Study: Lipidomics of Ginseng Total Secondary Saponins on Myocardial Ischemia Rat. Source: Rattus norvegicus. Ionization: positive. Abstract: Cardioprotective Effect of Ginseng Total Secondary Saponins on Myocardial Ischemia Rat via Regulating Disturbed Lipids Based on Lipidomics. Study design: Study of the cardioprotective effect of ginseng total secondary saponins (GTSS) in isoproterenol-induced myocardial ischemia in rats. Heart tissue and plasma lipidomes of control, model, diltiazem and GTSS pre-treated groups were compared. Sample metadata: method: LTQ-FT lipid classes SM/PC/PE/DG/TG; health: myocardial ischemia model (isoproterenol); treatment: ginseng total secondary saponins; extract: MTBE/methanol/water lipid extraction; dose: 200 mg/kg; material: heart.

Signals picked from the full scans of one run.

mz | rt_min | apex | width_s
848.769 | 15.80 | 1.2e6 | 12
822.754 | 15.80 | 1.5e5 | 12
809.622 | 15.80 | 5.4e4 | 14
437.393 | 15.80 | 5.2e4 | 11
796.738 | 15.80 | 3.4e4 | 12
874.748 | 15.82 | 6.3e4 | 11
424.385 | 15.82 | 2.9e4 | 5
879.740 | 15.83 | 9.6e4 | 14
848.735 | 15.83 | 3.5e4 | 10
875.728 | 15.83 | 1.7e4 | 9
877.794 | 15.85 | 7.0e4 | 12
905.679 | 15.85 | 2.4e4 | 18
874.724 | 15.85 | 1.9e4 | 10
874.785 | 15.89 | 2.0e6 | 12
900.800 | 15.89 | 1.6e6 | 10
792.595 | 15.89 | 1.4e5 | 13
679.511 | 15.89 | 1.1e5 | 40
880.744 | 15.89 | 5.9e4 | 14
450.400 | 15.89 | 3.5e4 | 6
853.725 | 15.91 | 3.7e4 | 6
437.894 | 15.91 | 2.2e4 | 5
905.756 | 15.94 | 7.2e4 | 14
921.730 | 15.94 | 6.3e4 | 12
908.805 | 16.00 | 2.2e4 | 7
926.816 | 16.01 | 1.7e5 | 23
952.832 | 16.03 | 1.0e5 | 9
931.772 | 16.03 | 2.5e4 | 16
957.787 | 16.04 | 1.5e4 | 5
867.740 | 16.11 | 1.5e4 | 6
862.785 | 16.12 | 9.5e4 | 12
888.801 | 16.12 | 9.4e4 | 11
914.817 | 16.12 | 2.4e4 | 12
837.773 | 16.12 | 2.0e4 | 13
810.754 | 16.12 | 1.9e4 | 11
883.714 | 16.12 | 1.4e4 | 11
979.851 | 16.15 | 1.5e4 | 5
811.757 | 16.17 | 1.5e4 | 8
932.775 | 16.17 | 1.3e4 | 15
836.769 | 16.20 | 3.3e4 | 11
701.492 | 16.20 | 2.7e4 | 13
815.580 | 16.20 | 2.3e4 | 19
810.600 | 16.20 | 2.0e4 | 10
947.745 | 16.20 | 1.8e4 | 11
1004.865 | 16.20 | 1.4e4 | 6
786.600 | 16.20 | 1.2e4 | 21
910.822 | 16.21 | 2.4e4 | 7
403.232 | 16.23 | 1.2e4 | 14
980.278 | 16.37 | 2.4e4 | 6
982.275 | 16.40 | 1.7e4 | 7
897.730 | 16.41 | 6.3e4 | 13
824.770 | 16.43 | 1.7e5 | 11
438.400 | 16.43 | 3.4e4 | 9
876.800 | 16.44 | 1.3e6 | 11
850.785 | 16.44 | 7.3e5 | 10
881.756 | 16.44 | 8.2e4 | 16
855.740 | 16.44 | 4.7e4 | 12
908.774 | 16.44 | 2.8e4 | 18
924.749 | 16.44 | 2.8e4 | 13
902.816 | 16.46 | 8.9e5 | 12
928.832 | 16.46 | 1.0e5 | 13
451.408 | 16.47 | 2.5e4 | 7
438.902 | 16.47 | 1.7e4 | 8
907.772 | 16.50 | 5.6e4 | 17
871.715 | 16.50 | 2.8e4 | 15
902.863 | 16.52 | 1.6e4 | 6
923.746 | 16.55 | 3.7e4 | 18
898.733 | 16.55 | 3.4e4 | 18
954.847 | 16.61 | 4.0e4 | 10
928.664 | 16.63 | 1.1e4 | 8
696.537 | 16.63 | 1.1e4 | 24
860.806 | 16.66 | 3.1e4 | 9
927.661 | 16.67 | 1.2e4 | 34
861.809 | 16.70 | 2.3e4 | 7
895.772 | 16.70 | 1.2e4 | 8
702.496 | 16.70 | 1.1e4 | 16
886.821 | 16.74 | 1.4e4 | 15
890.816 | 16.75 | 7.1e4 | 12
864.801 | 16.75 | 4.5e4 | 12
916.832 | 16.75 | 3.0e4 | 12
838.785 | 16.75 | 2.4e4 | 9
810.600 | 16.75 | 1.5e4 | 21
786.600 | 16.75 | 1.2e4 | 26
865.804 | 16.80 | 3.0e4 | 11
917.836 | 16.80 | 1.6e4 | 13
912.838 | 16.86 | 2.1e4 | 9
938.852 | 16.88 | 1.2e4 | 8
718.537 | 16.88 | 1.2e4 | 23
838.786 | 16.88 | 1.1e4 | 5
425.214 | 16.89 | 1.1e4 | 16
957.867 | 17.03 | 1.3e4 | 19
878.780 | 17.08 | 1.5e4 | 14
883.772 | 17.11 | 5.0e4 | 13
909.787 | 17.11 | 4.6e4 | 13
899.746 | 17.11 | 4.1e4 | 14
925.762 | 17.11 | 3.5e4 | 13
857.756 | 17.11 | 2.5e4 | 13
932.866 | 17.11 | 1.2e4 | 10
439.408 | 17.11 | 1.0e4 | 7
878.816 | 17.12 | 5.4e5 | 10
904.832 | 17.12 | 4.9e5 | 10
852.801 | 17.12 | 1.9e5 | 10
930.848 | 17.12 | 1.2e5 | 11
814.577 | 17.12 | 5.1e4 | 47
857.832 | 17.12 | 4.5e4 | 10
926.764 | 17.12 | 3.5e4 | 13
403.232 | 17.12 | 1.8e4 | 13
810.626 | 17.12 | 1.5e4 | 17
879.783 | 17.12 | 1.3e4 | 6
452.417 | 17.12 | 1.2e4 | 6
956.863 | 17.14 | 2.0e4 | 11
873.730 | 17.14 | 1.8e4 | 11
905.679 | 17.17 | 1.1e4 | 19
862.822 | 17.37 | 3.1e4 | 9
836.806 | 17.37 | 1.7e4 | 7
888.838 | 17.37 | 1.2e4 | 9
918.848 | 17.41 | 2.1e4 | 13
892.832 | 17.42 | 2.3e4 | 11
866.817 | 17.44 | 1.7e4 | 11
919.851 | 17.47 | 1.4e4 | 10
1054.297 | 17.47 | 1.1e4 | 8
425.215 | 17.48 | 1.3e4 | 18
959.883 | 17.75 | 1.5e4 | 12
984.894 | 17.80 | 1.6e4 | 12
932.863 | 17.82 | 4.3e4 | 13
958.879 | 17.83 | 2.4e4 | 12
927.777 | 17.83 | 1.3e4 | 12
906.848 | 17.85 | 1.1e5 | 12
880.832 | 17.85 | 7.5e4 | 12
911.803 | 17.85 | 1.6e4 | 13
885.787 | 17.85 | 1.1e4 | 10
815.580 | 18.26 | 1.9e4 | 43
441.188 | 18.43 | 1.1e4 | 14
986.910 | 18.51 | 1.7e4 | 13
934.879 | 18.55 | 1.8e4 | 12
1061.961 | 18.55 | 1.6e4 | 10
702.496 | 18.55 | 1.6e4 | 14
960.895 | 18.56 | 1.8e4 | 15
908.864 | 18.59 | 1.1e4 | 11
701.493 | 19.02 | 3.8e4 | 170
441.188 | 19.02 | 1.2e4 | 14
403.232 | 19.39 | 1.0e4 | 17
425.214 | 19.89 | 2.1e4 | 96
413.266 | 19.97 | 1.2e4 | 39
403.232 | 20.65 | 1.1e4 | 23
425.214 | 21.20 | 1.8e4 | 17
425.214 | 21.62 | 1.8e4 | 51
441.188 | 21.63 | 1.4e4 | 58
425.214 | 22.47 | 2.0e4 | 61
429.240 | 23.41 | 1.1e4 | 146
